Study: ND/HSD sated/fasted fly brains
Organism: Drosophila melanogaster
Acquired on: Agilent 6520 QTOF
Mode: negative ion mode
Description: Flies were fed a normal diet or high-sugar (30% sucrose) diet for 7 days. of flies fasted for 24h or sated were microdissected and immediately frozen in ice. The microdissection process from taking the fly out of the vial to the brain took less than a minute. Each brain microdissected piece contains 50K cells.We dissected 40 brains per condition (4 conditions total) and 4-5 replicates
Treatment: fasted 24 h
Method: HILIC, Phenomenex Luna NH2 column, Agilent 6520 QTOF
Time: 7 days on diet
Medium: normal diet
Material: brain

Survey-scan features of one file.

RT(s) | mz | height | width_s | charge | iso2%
719 | 96.960 | 2.2e3 | 19 | - | -
719 | 332.958 | 2.1e3 | 17 | - | -
719 | 624.572 | 1.8e3 | 16 | - | -
719 | 972.296 | 1.8e3 | 28 | 1 | -
719 | 576.597 | 1.8e3 | 17 | - | -
719 | 740.483 | 1.6e3 | 7 | - | -
719 | 856.387 | 1.5e3 | 27 | - | -
719 | 1032.246 | 1.3e3 | 29 | - | -
719 | 883.365 | 1.1e3 | 26 | - | -
719 | 450.704 | 1.1e3 | 9 | - | -
719 | 684.519 | 1.0e3 | 9 | - | -
719 | 969.297 | 9.1e2 | 25 | - | -
719 | 617.580 | 9.1e2 | 16 | - | -
719 | 908.350 | 8.7e2 | 26 | 1 | -
719 | 686.517 | 7.5e2 | 9 | - | -
720 | 1000.275 | 1.0e3 | 26 | - | -
720 | 1056.233 | 7.0e2 | 28 | - | -
721 | 312.907 | 2.3e3 | 12 | - | -
721 | 674.511 | 1.9e3 | 12 | - | -
721 | 1026.256 | 1.7e3 | 28 | 1 | -
721 | 329.923 | 1.4e3 | 12 | - | -
721 | 679.505 | 1.3e3 | 12 | - | -
721 | 765.444 | 1.3e3 | 12 | - | -
721 | 823.401 | 1.1e3 | 12 | - | -
721 | 1086.208 | 1.0e3 | 28 | 1 | 92
721 | 742.452 | 9.7e2 | 10 | - | -
721 | 804.407 | 8.3e2 | 12 | - | -
721 | 132.919 | 8.1e2 | 12 | - | -
721 | 708.484 | 7.9e2 | 9 | - | -
721 | 308.793 | 7.7e2 | 7 | - | -
721 | 681.500 | 7.2e2 | 10 | - | -
721 | 998.269 | 7.1e2 | 7 | - | -
722 | 96.922 | 2.2e3 | 15 | - | -
722 | 1028.252 | 2.1e3 | 29 | - | -
722 | 810.396 | 1.9e3 | 12 | - | -
722 | 574.566 | 1.7e3 | 12 | - | -
722 | 276.931 | 1.6e3 | 12 | - | -
722 | 648.529 | 1.6e3 | 12 | - | -
722 | 649.529 | 1.6e3 | 12 | - | -
722 | 682.498 | 1.5e3 | 12 | - | -
722 | 791.457 | 1.3e3 | 12 | - | -
722 | 732.469 | 1.3e3 | 12 | - | -
722 | 974.291 | 1.3e3 | 15 | - | -
722 | 787.469 | 1.1e3 | 12 | - | -
722 | 806.401 | 1.0e3 | 12 | - | -
722 | 272.877 | 9.7e2 | 15 | - | -
722 | 916.334 | 8.7e2 | 25 | - | -
722 | 855.378 | 7.6e2 | 14 | - | -
722 | 968.009 | 7.2e2 | 6 | - | -
722 | 592.561 | 6.9e2 | 9 | - | -
723 | 566.581 | 2.4e3 | 12 | - | -
723 | 576.564 | 2.2e3 | 12 | - | -
723 | 852.381 | 1.9e3 | 9 | - | -
723 | 157.122 | 1.4e3 | 9 | - | -
723 | 516.608 | 1.4e3 | 12 | - | -
723 | 390.710 | 1.2e3 | 12 | - | -
723 | 881.368 | 1.1e3 | 30 | - | -
723 | 256.932 | 8.9e2 | 10 | - | -
723 | 336.897 | 8.9e2 | 12 | - | -
723 | 651.525 | 8.3e2 | 9 | - | -
723 | 694.477 | 8.1e2 | 12 | - | -
723 | 768.443 | 8.0e2 | 8 | - | -
724 | 332.916 | 2.1e3 | 12 | - | -
724 | 518.606 | 1.8e3 | 12 | - | -
724 | 858.369 | 1.0e3 | 12 | 1 | -
724 | 522.599 | 7.9e2 | 12 | - | -
724 | 763.446 | 7.9e2 | 9 | - | -
724 | 632.527 | 7.1e2 | 10 | - | -
724 | 456.652 | 7.0e2 | 12 | - | -
725 | 257.924 | 2.2e3 | 12 | - | -
725 | 508.622 | 1.7e3 | 12 | - | -
725 | 912.336 | 1.6e3 | 8 | - | -
725 | 520.602 | 1.5e3 | 12 | - | -
725 | 331.918 | 1.3e3 | 12 | - | -
725 | 636.520 | 1.1e3 | 12 | - | -
725 | 1034.990 | 1.0e3 | 38 | - | -
725 | 313.907 | 1.0e3 | 12 | - | -
725 | 767.440 | 8.7e2 | 12 | - | -
725 | 286.919 | 8.4e2 | 7 | - | -
725 | 638.517 | 8.3e2 | 12 | - | -
725 | 691.976 | 7.8e2 | 10 | - | -
725 | 739.459 | 7.8e2 | 10 | - | -
725 | 941.320 | 7.3e2 | 27 | - | -
726 | 458.648 | 1.3e3 | 12 | - | -
726 | 380.909 | 9.8e2 | 8 | - | -
726 | 684.492 | 9.3e2 | 12 | - | -
726 | 591.570 | 8.8e2 | 7 | - | -
726 | 617.550 | 7.9e2 | 12 | - | -
726 | 861.372 | 7.2e2 | 10 | - | -
727 | 624.539 | 2.0e3 | 10 | - | -
727 | 812.394 | 1.8e3 | 12 | - | -
727 | 208.932 | 1.7e3 | 15 | - | -
727 | 460.646 | 1.5e3 | 12 | - | -
727 | 580.558 | 1.5e3 | 12 | - | -
727 | 677.507 | 1.3e3 | 12 | - | -
727 | 450.663 | 9.8e2 | 12 | - | -
727 | 568.577 | 7.5e2 | 12 | - | -
728 | 634.521 | 1.1e3 | 7 | - | -
728 | 984.275 | 8.8e2 | 12 | - | -
728 | 822.402 | 7.6e2 | 12 | - | -
729 | 978.282 | 8.1e2 | 21 | - | -
731 | 723.507 | 9.5e2 | 9 | - | -
732 | 548.674 | 2.4e3 | 6 | - | -
732 | 248.881 | 2.2e3 | 6 | - | -
732 | 550.674 | 2.2e3 | 6 | - | -
732 | 432.764 | 2.0e3 | 7 | - | -
732 | 314.854 | 1.9e3 | 7 | - | -
732 | 147.025 | 1.8e3 | 10 | - | -
732 | 171.069 | 1.7e3 | 10 | - | -
732 | 374.808 | 1.5e3 | 7 | - | -
732 | 318.847 | 1.4e3 | 7 | - | -
732 | 372.809 | 1.3e3 | 7 | - | -
732 | 260.889 | 1.3e3 | 12 | - | -
732 | 274.922 | 1.2e3 | 15 | - | -
732 | 414.799 | 1.1e3 | 13 | - | -
733 | 984.001 | 1.2e3 | 12 | - | -
733 | 1010.030 | 7.4e2 | 10 | - | -
734 | 198.935 | 2.3e3 | 15 | - | -
734 | 480.768 | 1.7e3 | 12 | - | -
734 | 340.974 | 1.7e3 | 9 | - | -
734 | 504.890 | 1.5e3 | 7 | - | -
734 | 298.966 | 1.4e3 | 13 | - | -
734 | 422.891 | 1.2e3 | 13 | - | -
734 | 340.894 | 1.2e3 | 15 | - | -
734 | 536.725 | 1.2e3 | 7 | - | -
734 | 296.888 | 1.1e3 | 8 | - | -
734 | 412.801 | 9.5e2 | 5 | - | -
734 | 456.808 | 9.0e2 | 7 | - | -
734 | 560.928 | 7.3e2 | 5 | - | -
735 | 444.938 | 2.3e3 | 13 | - | -
735 | 338.976 | 2.3e3 | 15 | - | -
735 | 526.937 | 2.2e3 | 12 | - | -
735 | 296.969 | 1.8e3 | 15 | - | -
735 | 256.973 | 1.6e3 | 7 | - | -
735 | 446.934 | 1.6e3 | 11 | - | -
735 | 338.897 | 1.3e3 | 8 | - | -
735 | 420.817 | 1.2e3 | 13 | - | -
735 | 502.891 | 1.1e3 | 12 | - | -
735 | 298.883 | 1.1e3 | 5 | - | -
735 | 478.771 | 1.0e3 | 12 | - | -
735 | 322.928 | 1.0e3 | 13 | - | -
735 | 609.018 | 9.8e2 | 12 | - | -
735 | 462.803 | 9.7e2 | 5 | - | -
735 | 446.851 | 8.0e2 | 9 | - | -
735 | 724.007 | 7.7e2 | 15 | - | -
735 | 201.014 | 7.1e2 | 9 | - | -
736 | 364.936 | 2.4e3 | 12 | - | -
736 | 200.932 | 2.1e3 | 13 | - | -
736 | 365.018 | 1.9e3 | 13 | - | -
736 | 283.017 | 1.3e3 | 15 | - | -
736 | 528.930 | 1.3e3 | 10 | - | -
736 | 405.011 | 1.3e3 | 12 | - | -
736 | 364.854 | 1.2e3 | 12 | - | -
736 | 460.969 | 1.1e3 | 13 | - | -
736 | 462.969 | 1.1e3 | 12 | - | -
736 | 444.856 | 1.1e3 | 10 | - | -
736 | 404.847 | 9.1e2 | 7 | - | -
736 | 378.890 | 8.6e2 | 10 | - | -
736 | 529.011 | 8.6e2 | 12 | - | -
736 | 402.851 | 7.6e2 | 6 | - | -
737 | 880.034 | 1.5e3 | 13 | - | -
738 | 323.012 | 2.0e3 | 13 | - | -
738 | 527.016 | 1.9e3 | 12 | - | -
738 | 484.929 | 1.7e3 | 7 | - | -
738 | 420.976 | 1.7e3 | 13 | - | -
738 | 224.976 | 1.5e3 | 7 | - | -
738 | 423.029 | 1.4e3 | 9 | - | -
738 | 420.894 | 1.3e3 | 13 | - | -
738 | 143.148 | 1.1e3 | 15 | - | -
738 | 633.050 | 1.1e3 | 8 | - | -
738 | 344.894 | 1.1e3 | 11 | - | -
738 | 504.972 | 1.0e3 | 10 | - | -
738 | 502.812 | 8.7e2 | 10 | - | -
738 | 470.812 | 8.7e2 | 9 | - | -
738 | 398.983 | 7.3e2 | 11 | - | -
739 | 485.012 | 2.3e3 | 9 | - | -
739 | 207.112 | 2.1e3 | 15 | - | -
739 | 157.165 | 1.8e3 | 15 | - | -
739 | 249.017 | 1.6e3 | 9 | - | -
739 | 657.019 | 1.6e3 | 8 | - | -
739 | 574.939 | 1.5e3 | 10 | - | -
739 | 380.968 | 1.4e3 | 12 | - | -
739 | 404.931 | 1.3e3 | 10 | - | -
739 | 320.934 | 1.3e3 | 7 | - | -
739 | 386.896 | 1.2e3 | 10 | - | -
739 | 412.030 | 1.2e3 | 9 | - | -
739 | 632.888 | 1.2e3 | 8 | - | -
739 | 346.971 | 1.2e3 | 12 | - | -
739 | 176.087 | 1.1e3 | 13 | - | -
739 | 346.061 | 1.1e3 | 10 | - | -
739 | 264.971 | 9.2e2 | 6 | - | -
739 | 298.887 | 7.5e2 | 6 | - | -
739 | 316.984 | 7.4e2 | 8 | - | -
739 | 60.050 | 7.3e2 | 10 | - | -
739 | 59.117 | 7.2e2 | 15 | - | -
741 | 306.980 | 2.2e3 | 12 | - | -
741 | 304.900 | 1.8e3 | 13 | - | -
741 | 328.942 | 1.8e3 | 10 | - | -
741 | 615.011 | 1.7e3 | 9 | - | -
741 | 362.859 | 1.2e3 | 5 | - | -
741 | 99.044 | 1.1e3 | 12 | - | -
741 | 294.945 | 1.1e3 | 5 | - | -
741 | 171.181 | 1.1e3 | 15 | - | -
741 | 240.925 | 1.1e3 | 12 | - | -
741 | 283.307 | 9.3e2 | 13 | - | -
741 | 234.965 | 7.8e2 | 9 | - | -
741 | 214.959 | 7.7e2 | 8 | - | -
741 | 540.941 | 7.2e2 | 6 | - | -
742 | 410.942 | 1.9e3 | 10 | - | -
742 | 127.041 | 1.9e3 | 12 | - | -
742 | 238.929 | 1.9e3 | 10 | - | -
742 | 255.275 | 1.6e3 | 15 | - | -
742 | 259.028 | 1.5e3 | 9 | - | -
742 | 270.985 | 1.5e3 | 9 | - | -
742 | 552.977 | 1.2e3 | 9 | - | -
742 | 486.927 | 1.1e3 | 11 | - | -
742 | 388.893 | 1.0e3 | 6 | - | -
742 | 680.978 | 7.2e2 | 8 | - | -
743 | 402.938 | 1.5e3 | 9 | - | -
743 | 450.938 | 9.6e2 | 8 | - | -
743 | 368.937 | 8.8e2 | 5 | - | -
743 | 392.980 | 8.6e2 | 5 | - | -
743 | 487.008 | 8.3e2 | 10 | - | -
743 | 450.855 | 7.0e2 | 8 | - | -
746 | 248.972 | 2.1e3 | 12 | - | -
746 | 256.926 | 1.5e3 | 12 | - | -
746 | 238.885 | 1.4e3 | 12 | - | -
746 | 410.821 | 1.4e3 | 22 | - | -
746 | 238.963 | 1.3e3 | 13 | - | -
746 | 633.025 | 1.2e3 | 8 | - | -
746 | 656.906 | 1.1e3 | 22 | - | -
746 | 510.932 | 1.1e3 | 12 | - | -
746 | 338.855 | 9.8e2 | 8 | - | -
746 | 233.924 | 9.7e2 | 16 | - | -
746 | 240.881 | 8.7e2 | 20 | - | -
746 | 470.777 | 8.1e2 | 10 | - | -
747 | 551.026 | 2.3e3 | 21 | - | -
747 | 255.232 | 1.8e3 | 51 | - | -
747 | 338.930 | 1.7e3 | 10 | - | -
747 | 470.938 | 1.6e3 | 13 | - | -
747 | 258.847 | 1.5e3 | 12 | - | -
747 | 526.900 | 1.4e3 | 7 | - | -
747 | 598.951 | 1.4e3 | 40 | - | -
747 | 632.943 | 1.4e3 | 10 | - | -
747 | 137.035 | 1.3e3 | 8 | - | -
747 | 392.856 | 8.6e2 | 6 | - | -
748 | 388.938 | 2.1e3 | 19 | - | -
748 | 880.023 | 1.6e3 | 8 | - | -
748 | 224.934 | 1.5e3 | 17 | - | -
748 | 143.107 | 1.3e3 | 59 | - | -
748 | 283.263 | 1.3e3 | 58 | - | -
748 | 691.977 | 1.1e3 | 7 | - | -
748 | 282.973 | 8.6e2 | 9 | - | -
749 | 582.861 | 6.9e2 | 8 | - | -
750 | 304.857 | 1.7e3 | 15 | - | -
750 | 264.928 | 1.2e3 | 7 | - | -
750 | 386.855 | 1.2e3 | 23 | - | -
750 | 468.784 | 1.1e3 | 12 | - | -
750 | 412.900 | 1.1e3 | 22 | - | -
750 | 462.843 | 1.1e3 | 9 | - | -
750 | 444.817 | 1.0e3 | 15 | - | -
750 | 434.861 | 9.7e2 | 7 | - | -
750 | 412.819 | 8.7e2 | 19 | - | -
751 | 258.984 | 1.7e3 | 12 | - | -
751 | 322.969 | 1.2e3 | 17 | - | -
751 | 486.965 | 9.0e2 | 13 | - | -
751 | 360.907 | 8.3e2 | 31 | - | -
751 | 300.104 | 7.3e2 | 9 | - | -
752 | 143.021 | 1.6e3 | 33 | - | -
753 | 127.001 | 1.8e3 | 38 | - | -
753 | 306.853 | 1.2e3 | 14 | - | -
753 | 388.851 | 9.7e2 | 15 | - | -
753 | 404.972 | 8.6e2 | 18 | - | -
753 | 428.020 | 7.9e2 | 21 | - | -
753 | 686.821 | 7.7e2 | 8 | - | -
753 | 230.916 | 7.6e2 | 13 | - | -
754 | 492.904 | 1.8e3 | 18 | - | -
754 | 180.932 | 1.4e3 | 19 | - | -
754 | 428.933 | 1.3e3 | 10 | - | -
754 | 183.004 | 1.2e3 | 11 | - | -
754 | 493.992 | 9.4e2 | 33 | - | -
754 | 598.841 | 8.7e2 | 6 | - | -
754 | 224.022 | 8.7e2 | 35 | - | -
754 | 668.819 | 7.1e2 | 8 | - | -
755 | 328.899 | 2.1e3 | 36 | - | -
755 | 320.897 | 1.3e3 | 9 | - | -
755 | 364.890 | 1.3e3 | 13 | - | -
755 | 880.031 | 1.1e3 | 10 | - | -
755 | 422.988 | 1.1e3 | 11 | - | -
755 | 296.932 | 9.5e2 | 15 | - | -
755 | 199.169 | 8.2e2 | 69 | - | -
757 | 246.898 | 2.5e3 | 78 | - | -
757 | 340.985 | 2.2e3 | 12 | - | -
758 | 402.983 | 2.2e3 | 13 | - | -
758 | 354.857 | 1.2e3 | 19 | - | -
758 | 178.981 | 8.9e2 | 85 | - | -
758 | 516.791 | 8.8e2 | 14 | - | -
758 | 514.870 | 7.1e2 | 14 | - | -
759 | 652.844 | 9.6e2 | 17 | - | -
759 | 498.862 | 7.3e2 | 9 | - | -
760 | 258.985 | 2.0e3 | 54 | - | -
760 | 248.975 | 2.0e3 | 11 | - | -
760 | 183.007 | 1.4e3 | 8 | - | -
760 | 336.954 | 1.0e3 | 8 | - | -
760 | 458.828 | 9.9e2 | 35 | - | -
760 | 498.824 | 8.1e2 | 7 | - | -
761 | 392.858 | 1.2e3 | 8 | - | -
761 | 346.930 | 1.0e3 | 13 | - | -
761 | 556.939 | 1.0e3 | 36 | - | -
761 | 484.984 | 1.0e3 | 10 | - | -
761 | 174.953 | 9.7e2 | 13 | - | -
761 | 330.903 | 9.2e2 | 8 | - | -
761 | 238.889 | 7.0e2 | 9 | - | -
762 | 614.967 | 1.3e3 | 15 | - | -
762 | 288.897 | 1.0e3 | 18 | - | -
762 | 462.916 | 9.2e2 | 10 | - | -
763 | 340.989 | 2.3e3 | 25 | - | -
763 | 450.830 | 1.1e3 | 60 | - | -
763 | 632.941 | 8.5e2 | 12 | - | -
763 | 412.996 | 8.1e2 | 9 | - | -
763 | 482.861 | 7.8e2 | 15 | - | -
764 | 392.936 | 2.2e3 | 42 | - | -
764 | 492.900 | 1.2e3 | 17 | - | -
764 | 288.968 | 8.8e2 | 26 | - | -
764 | 568.873 | 8.8e2 | 19 | - | -
764 | 484.978 | 7.7e2 | 7 | - | -
765 | 474.937 | 1.6e3 | 41 | - | -
765 | 691.975 | 1.5e3 | 7 | - | -
765 | 466.951 | 1.1e3 | 20 | - | -
765 | 486.873 | 9.6e2 | 20 | - | -
765 | 807.989 | 9.5e2 | 20 | - | -
765 | 60.018 | 8.9e2 | 16 | - | -
765 | 983.997 | 7.4e2 | 26 | - | -
766 | 262.940 | 2.0e3 | 10 | - | -
766 | 411.988 | 1.5e3 | 31 | - | -
766 | 434.860 | 1.3e3 | 27 | - | -
766 | 248.896 | 1.1e3 | 33 | - | -
767 | 358.944 | 2.4e3 | 30 | - | -
767 | 594.806 | 9.7e2 | 26 | - | -
767 | 364.960 | 6.9e2 | 15 | - | -
768 | 143.108 | 1.1e3 | 25 | - | -
768 | 227.201 | 1.1e3 | 62 | - | -
768 | 264.923 | 7.2e2 | 7 | - | -
769 | 360.986 | 1.1e3 | 51 | - | -
770 | 99.006 | 1.8e3 | 42 | - | -
770 | 442.987 | 8.5e2 | 25 | - | -
770 | 288.902 | 7.9e2 | 6 | - | -
771 | 456.845 | 1.1e3 | 12 | - | -
771 | 422.991 | 1.1e3 | 26 | - | -
771 | 220.944 | 8.0e2 | 19 | - | -
771 | 540.903 | 7.6e2 | 9 | - | -
772 | 466.954 | 1.2e3 | 10 | - | -
772 | 458.906 | 1.1e3 | 43 | - | -
773 | 248.972 | 2.2e3 | 127 | - | -
773 | 180.946 | 1.3e3 | 13 | - | -
773 | 411.991 | 1.3e3 | 17 | 1 | -
773 | 247.983 | 1.0e3 | 46 | - | -
774 | 238.959 | 1.4e3 | 32 | - | -
774 | 384.951 | 1.4e3 | 27 | - | -
774 | 416.891 | 1.0e3 | 13 | - | -
774 | 380.928 | 9.2e2 | 35 | - | -
774 | 556.799 | 8.9e2 | 20 | - | -
774 | 257.045 | 8.5e2 | 44 | - | -
774 | 490.914 | 8.4e2 | 22 | - | -
774 | 522.947 | 7.2e2 | 26 | - | -
775 | 354.860 | 1.2e3 | 42 | - | -
775 | 183.005 | 1.2e3 | 31 | - | -
775 | 466.947 | 1.1e3 | 23 | - | -
776 | 384.948 | 1.6e3 | 9 | - | -
776 | 968.001 | 1.6e3 | 5 | - | -
776 | 958.967 | 1.2e3 | 4 | - | -
776 | 534.813 | 1.1e3 | 36 | - | -
776 | 612.792 | 1.0e3 | 28 | - | -
776 | 306.934 | 8.6e2 | 17 | - | -
776 | 824.724 | 8.2e2 | 41 | - | -
776 | 354.951 | 6.9e2 | 22 | - | -
777 | 434.857 | 1.3e3 | 44 | - | -
777 | 548.951 | 8.2e2 | 8 | - | -
779 | 540.823 | 1.1e3 | 19 | - | -
780 | 376.906 | 1.8e3 | 35 | - | -
780 | 115.075 | 1.2e3 | 12 | - | -
780 | 512.831 | 1.0e3 | 52 | - | -
780 | 288.901 | 7.1e2 | 7 | - | -
781 | 138.945 | 1.0e3 | 12 | - | -
781 | 594.787 | 9.5e2 | 13 | - | -
781 | 320.907 | 9.0e2 | 23 | - | -
783 | 302.948 | 1.8e3 | 58 | - | -
783 | 164.973 | 1.7e3 | 55 | - | -
783 | 528.805 | 7.4e2 | 49 | - | -
783 | 258.925 | 7.3e2 | 28 | - | -
784 | 450.974 | 2.2e3 | 7 | - | -
784 | 358.939 | 1.8e3 | 9 | - | -
784 | 384.951 | 1.3e3 | 14 | - | -
784 | 440.945 | 9.4e2 | 16 | - | -
784 | 540.830 | 7.9e2 | 13 | - | -
785 | 400.867 | 2.4e3 | 44 | - | -
785 | 440.874 | 1.2e3 | 24 | - | -
785 | 522.805 | 7.6e2 | 37 | - | -
785 | 329.983 | 7.0e2 | 7 | - | -
786 | 344.956 | 1.5e3 | 10 | - | -
